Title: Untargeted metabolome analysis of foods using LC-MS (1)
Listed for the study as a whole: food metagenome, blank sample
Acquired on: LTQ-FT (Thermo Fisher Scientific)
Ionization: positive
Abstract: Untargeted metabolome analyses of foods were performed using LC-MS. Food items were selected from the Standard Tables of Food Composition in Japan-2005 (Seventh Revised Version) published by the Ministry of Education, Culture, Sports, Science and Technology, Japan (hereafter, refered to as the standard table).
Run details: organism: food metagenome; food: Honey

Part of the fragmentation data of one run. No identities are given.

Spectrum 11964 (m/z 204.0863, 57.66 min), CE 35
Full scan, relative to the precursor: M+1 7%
major, 20-100%:
186.057,167.929,137.987,126.022,113.895
moderate, 5-20%:
155.934,149.983,144.039,95.929
minor, 0-5%:
145.099,126.935,109.947,96.945,83.982

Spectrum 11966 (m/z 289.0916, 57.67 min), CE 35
major, 20-100%:
271.077,253.018,126.858
moderate, 5-20%:
245.173,241.146,234.923,222.743,207.047,180.908,176.858,169.131,145.099
minor, 0-5%:
243.148,170.994

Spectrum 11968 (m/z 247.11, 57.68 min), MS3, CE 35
major, 20-100%:
229.033,219.102,203.194,201.128,187.039,163.074
moderate, 5-20%:
205.191,189.055,183.238
minor, 0-5%:
191.124,173.015,161.087,160.222,145.119

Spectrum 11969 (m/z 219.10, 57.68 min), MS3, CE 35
major, 20-100%:
201.067,173.123,159.071
moderate, 5-20%:
190.764,189.287,177.064,163.255,161.286,149.036,133.008,111.194

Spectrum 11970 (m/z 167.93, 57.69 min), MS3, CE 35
major, 20-100%:
150.066,137.946,127.011,126.041,109.953
moderate, 5-20%:
122.098,97.898
minor, 0-5%:
150.794,139.707,123.764,98.753,95.766,68.829,58.689

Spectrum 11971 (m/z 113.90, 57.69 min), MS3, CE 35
major, 20-100%:
95.980

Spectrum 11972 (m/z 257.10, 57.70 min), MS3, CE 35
major, 20-100%:
229.130
moderate, 5-20%:
239.130,230.199,215.042,200.893,172.950,131.081
minor, 0-5%:
153.061

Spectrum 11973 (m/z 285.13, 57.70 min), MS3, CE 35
major, 20-100%:
267.142,257.179,229.207
moderate, 5-20%:
249.867,248.963,243.371,241.366,239.480,223.191,215.135,209.017,162.970
minor, 0-5%:
258.177,175.204

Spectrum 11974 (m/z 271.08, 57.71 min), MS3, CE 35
major, 20-100%:
252.920,243.186,167.197,127.060
moderate, 5-20%:
234.764,217.299,215.333,205.264,192.866,187.134,181.098,168.781,151.319,109.049

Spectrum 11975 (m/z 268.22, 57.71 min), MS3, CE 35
major, 20-100%:
212.148
moderate, 5-20%:
116.826
minor, 0-5%:
224.217

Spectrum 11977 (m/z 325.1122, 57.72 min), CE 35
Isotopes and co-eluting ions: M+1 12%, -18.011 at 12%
major, 20-100%:
307.122,288.808,269.270,268.271
moderate, 5-20%:
271.200,235.143,162.905
minor, 0-5%:
297.171,261.173,253.069,247.082,229.289,216.779,127.021

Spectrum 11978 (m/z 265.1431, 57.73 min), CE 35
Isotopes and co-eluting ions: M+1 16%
major, 20-100%:
247.054,219.033
moderate, 5-20%:
229.123,205.152,203.117,201.056
minor, 0-5%:
235.055,221.155,209.067,207.108,187.104,163.048,161.055,137.135

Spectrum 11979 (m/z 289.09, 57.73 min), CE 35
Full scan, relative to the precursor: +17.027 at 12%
major, 20-100%:
271.169,252.995,127.048
moderate, 5-20%:
280.228,250.779,242.874,235.062,223.102,215.048,211.029,200.078,199.156,168.989,163.091

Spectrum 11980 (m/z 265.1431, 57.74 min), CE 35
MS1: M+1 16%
major, 20-100%:
248.167
moderate, 5-20%:
230.218,220.156,210.134,206.186,204.062,202.226
minor, 0-5%:
225.108,219.195,208.249,163.997,162.050,161.117,125.930

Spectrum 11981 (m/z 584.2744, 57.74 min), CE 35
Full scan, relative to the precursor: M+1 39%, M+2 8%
major, 20-100%:
440.277,439.345,438.228,422.445,421.363,420.341
moderate, 5-20%:
568.278
minor, 0-5%:
569.382,558.258,550.182,466.014,465.307,437.217,424.163

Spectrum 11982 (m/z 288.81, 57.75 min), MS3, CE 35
major, 20-100%:
270.849,260.979,259.070,253.082,193.185,162.951,144.825
moderate, 5-20%:
243.136,241.048,225.054,203.098,110.920

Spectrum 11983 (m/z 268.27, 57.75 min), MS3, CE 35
major, 20-100%:
212.127
moderate, 5-20%:
213.163
minor, 0-5%:
252.175,184.099

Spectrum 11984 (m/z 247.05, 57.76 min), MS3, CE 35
major, 20-100%:
229.151,219.211,205.231,203.119,201.131,189.106,187.059,163.018,135.070
moderate, 5-20%:
190.973,161.148,159.172
minor, 0-5%:
173.270,160.074

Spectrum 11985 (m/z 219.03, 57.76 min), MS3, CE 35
major, 20-100%:
201.153,191.073,173.111,158.991
moderate, 5-20%:
189.154,177.147,163.020,157.130,149.054,135.061,133.018,127.009
minor, 0-5%:
176.522,93.022

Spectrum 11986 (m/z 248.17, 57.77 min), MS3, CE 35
major, 20-100%:
233.316,220.268,211.982,206.335,202.240,163.966,148.992
moderate, 5-20%:
204.131,188.555,176.939,134.963

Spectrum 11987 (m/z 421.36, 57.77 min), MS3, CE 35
major, 20-100%:
277.209,276.286,275.275,257.395,219.347,218.294,217.164,205.166,204.090,203.184,148.005
moderate, 5-20%:
274.352,220.225,134.059

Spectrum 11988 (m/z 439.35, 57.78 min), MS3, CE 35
major, 20-100%:
423.510,422.402,421.318,293.042,275.114,220.258,205.087,204.137
moderate, 5-20%:
414.910,274.496,221.972,219.256,218.107,146.930

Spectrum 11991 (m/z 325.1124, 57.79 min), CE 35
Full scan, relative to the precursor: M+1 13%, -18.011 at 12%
major, 20-100%:
288.832,271.059,269.245,268.148
moderate, 5-20%:
307.078,252.991,162.898,144.902
minor, 0-5%:
259.058,247.088,223.013,216.935,212.117,126.998

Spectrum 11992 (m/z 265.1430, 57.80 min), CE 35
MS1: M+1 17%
major, 20-100%:
248.102,220.158
moderate, 5-20%:
230.163,206.217,204.074
minor, 0-5%:
238.067,222.280,205.004,202.028,200.822,164.092,162.809,152.058,136.127

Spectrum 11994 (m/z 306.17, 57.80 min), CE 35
major, 20-100%:
297.183,288.932,288.001,270.743,122.874
moderate, 5-20%:
278.112,265.116,261.917,239.734,197.173,179.880,159.935,137.042,109.150

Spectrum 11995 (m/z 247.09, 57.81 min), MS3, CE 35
major, 20-100%:
229.125,219.055,203.140,201.161,189.079,187.127,163.116
moderate, 5-20%:
205.102,173.057,149.118,135.012
minor, 0-5%:
191.169,177.124,160.975

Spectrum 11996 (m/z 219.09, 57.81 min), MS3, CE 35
major, 20-100%:
201.081,177.126,173.086,163.073,159.179
moderate, 5-20%:
161.214,149.269,135.226,111.026
minor, 0-5%:
191.189,131.844,113.256,108.914

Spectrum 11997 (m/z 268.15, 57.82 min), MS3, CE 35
major, 20-100%:
212.113

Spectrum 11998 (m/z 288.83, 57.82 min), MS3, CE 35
major, 20-100%:
224.702

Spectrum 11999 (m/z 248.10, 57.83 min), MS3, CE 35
major, 20-100%:
246.324,230.211,220.032,205.093,204.180,202.179,188.093,163.872,162.052,154.172,136.070,134.892
moderate, 5-20%:
212.464,211.845

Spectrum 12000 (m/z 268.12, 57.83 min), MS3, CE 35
major, 20-100%:
212.076
minor, 0-5%:
252.228,225.403

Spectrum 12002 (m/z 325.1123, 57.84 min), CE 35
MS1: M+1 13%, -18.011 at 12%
major, 20-100%:
307.076,289.168,271.025,269.161,268.179,258.856,257.928,252.994,237.077,223.068,162.917
moderate, 5-20%:
283.250,279.152,261.158

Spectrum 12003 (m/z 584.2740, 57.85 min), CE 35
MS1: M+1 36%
major, 20-100%:
439.328,438.274,421.307,420.326
minor, 0-5%:
575.883,566.325,539.340,463.797,444.489,391.022,204.133

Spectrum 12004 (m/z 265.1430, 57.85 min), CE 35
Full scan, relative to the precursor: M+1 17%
major, 20-100%:
248.261
moderate, 5-20%:
220.263,206.192,187.784,119.977
minor, 0-5%:
210.003,201.852,164.127

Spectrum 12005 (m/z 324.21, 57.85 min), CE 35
major, 20-100%:
268.162
minor, 0-5%:
306.361,292.737,234.030,212.267,135.141

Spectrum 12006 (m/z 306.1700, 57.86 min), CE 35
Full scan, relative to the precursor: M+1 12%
major, 20-100%:
288.961,288.140,271.098,254.075,253.271,234.193
moderate, 5-20%:
274.879,269.809,246.295,241.289,227.756,222.741,211.140,169.151

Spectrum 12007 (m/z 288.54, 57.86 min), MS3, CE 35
major, 20-100%:
271.220,225.008,219.981,215.314,191.153,163.115,128.880

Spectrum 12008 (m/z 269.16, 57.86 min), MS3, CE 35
major, 20-100%:
213.088,212.285
moderate, 5-20%:
253.081

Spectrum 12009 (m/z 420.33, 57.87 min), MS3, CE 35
major, 20-100%:
275.241,274.435,218.294,217.097,205.166,204.169,203.038
moderate, 5-20%:
276.189,257.101,219.290,148.096,147.044
minor, 0-5%:
351.363

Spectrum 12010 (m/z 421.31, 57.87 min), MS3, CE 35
major, 20-100%:
276.258,275.186,274.234,218.998,218.176,217.223,205.187,204.181,203.072,148.139
moderate, 5-20%:
259.800,227.577,216.418

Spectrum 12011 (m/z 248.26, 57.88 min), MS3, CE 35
major, 20-100%:
230.136,220.130,202.208,189.903,164.051
moderate, 5-20%:
212.350,206.191,205.136,204.102,191.190,188.168,160.125,136.065,135.089

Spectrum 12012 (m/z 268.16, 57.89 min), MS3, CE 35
major, 20-100%:
212.125
moderate, 5-20%:
252.161
minor, 0-5%:
166.063,120.940

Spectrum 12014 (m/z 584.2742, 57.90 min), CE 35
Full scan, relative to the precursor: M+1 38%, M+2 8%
major, 20-100%:
438.402,420.355
minor, 0-5%:
566.101,464.139,275.216

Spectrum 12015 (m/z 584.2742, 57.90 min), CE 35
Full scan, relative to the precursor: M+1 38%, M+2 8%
major, 20-100%:
439.347,438.292,421.301,420.354
minor, 0-5%:
567.104,465.118,464.186,275.275

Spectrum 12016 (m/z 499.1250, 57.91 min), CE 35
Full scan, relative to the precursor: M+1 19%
major, 20-100%:
408.990,379.035
moderate, 5-20%:
481.145,463.260,450.170,438.949,391.123,364.886
minor, 0-5%:
481.895,480.235,456.420,421.102,420.268,341.168

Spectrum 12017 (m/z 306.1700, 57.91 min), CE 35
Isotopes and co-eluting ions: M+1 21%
major, 20-100%:
289.301,287.992,271.020,157.183
moderate, 5-20%:
291.311,278.086,274.869,257.179,208.850,182.930

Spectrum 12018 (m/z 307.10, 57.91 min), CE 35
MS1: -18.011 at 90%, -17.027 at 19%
major, 20-100%:
289.128
moderate, 5-20%:
290.067,271.152,265.810,263.021,261.113,252.996,247.132,242.963,241.031,181.222,145.021
minor, 0-5%:
298.034,225.078

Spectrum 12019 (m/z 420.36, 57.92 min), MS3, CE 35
major, 20-100%:
275.157,274.213,217.165,204.114,203.143,147.067
moderate, 5-20%:
218.337
minor, 0-5%:
402.169,273.005,257.193,247.352

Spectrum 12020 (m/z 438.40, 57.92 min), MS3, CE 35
major, 20-100%:
421.300,292.234,204.081
moderate, 5-20%:
420.356,318.220,275.160,274.249,218.236,147.088

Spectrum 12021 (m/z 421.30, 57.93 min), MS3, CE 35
major, 20-100%:
276.323,275.262,218.184,217.273,205.216,204.096,203.243
moderate, 5-20%:
274.576,147.932,147.135,129.552
minor, 0-5%:
299.894,206.269

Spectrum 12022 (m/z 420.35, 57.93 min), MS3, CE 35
major, 20-100%:
276.272,275.277,218.170,217.173,204.070,203.080,147.082
moderate, 5-20%:
274.566,205.128,162.236,157.080,148.095
minor, 0-5%:
258.651,163.111

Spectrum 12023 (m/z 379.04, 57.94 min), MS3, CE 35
major, 20-100%:
335.240,318.987,317.084,275.080
moderate, 5-20%:
361.262,337.068,318.311,257.181
minor, 0-5%:
297.973,293.111,231.108,225.097

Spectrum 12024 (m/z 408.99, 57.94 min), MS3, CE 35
major, 20-100%:
379.006
moderate, 5-20%:
391.106
minor, 0-5%:
347.040,335.040,319.394

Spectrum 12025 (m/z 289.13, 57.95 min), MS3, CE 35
major, 20-100%:
271.214,261.245,253.080,247.050,229.247,142.963,126.865,109.144
moderate, 5-20%:
216.935,174.881,118.371

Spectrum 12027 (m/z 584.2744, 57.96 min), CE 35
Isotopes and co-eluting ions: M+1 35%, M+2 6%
major, 20-100%:
438.354,420.342
minor, 0-5%:
568.020,566.231,421.203,275.196,204.160

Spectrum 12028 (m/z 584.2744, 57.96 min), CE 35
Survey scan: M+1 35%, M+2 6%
major, 20-100%:
439.345,438.310,421.394,420.394
moderate, 5-20%:
543.037,541.527
minor, 0-5%:
567.368,539.416,507.144,487.329,465.126,369.226,204.056,203.115

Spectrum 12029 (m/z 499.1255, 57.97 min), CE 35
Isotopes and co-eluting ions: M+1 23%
major, 20-100%:
438.994,409.043,378.970
moderate, 5-20%:
481.194,480.346,391.047
minor, 0-5%:
489.723,482.533,463.078,451.083,421.165,395.189,365.064,319.140

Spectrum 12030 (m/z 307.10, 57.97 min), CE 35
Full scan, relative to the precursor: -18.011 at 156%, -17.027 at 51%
major, 20-100%:
289.150,261.062,144.971
moderate, 5-20%:
279.137,271.113,263.122,242.988,217.855,203.156
minor, 0-5%:
252.933,247.132,217.168,200.029,127.028

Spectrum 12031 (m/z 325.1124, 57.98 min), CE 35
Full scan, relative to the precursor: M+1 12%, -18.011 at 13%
major, 20-100%:
308.186,290.056,270.248,269.289,237.294
moderate, 5-20%:
303.884,298.072,289.203,284.152,272.283,268.085,259.845,236.009,180.049

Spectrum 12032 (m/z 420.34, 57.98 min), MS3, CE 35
major, 20-100%:
275.136,274.346,217.237,204.172,203.175,147.034
minor, 0-5%:
218.252,162.207
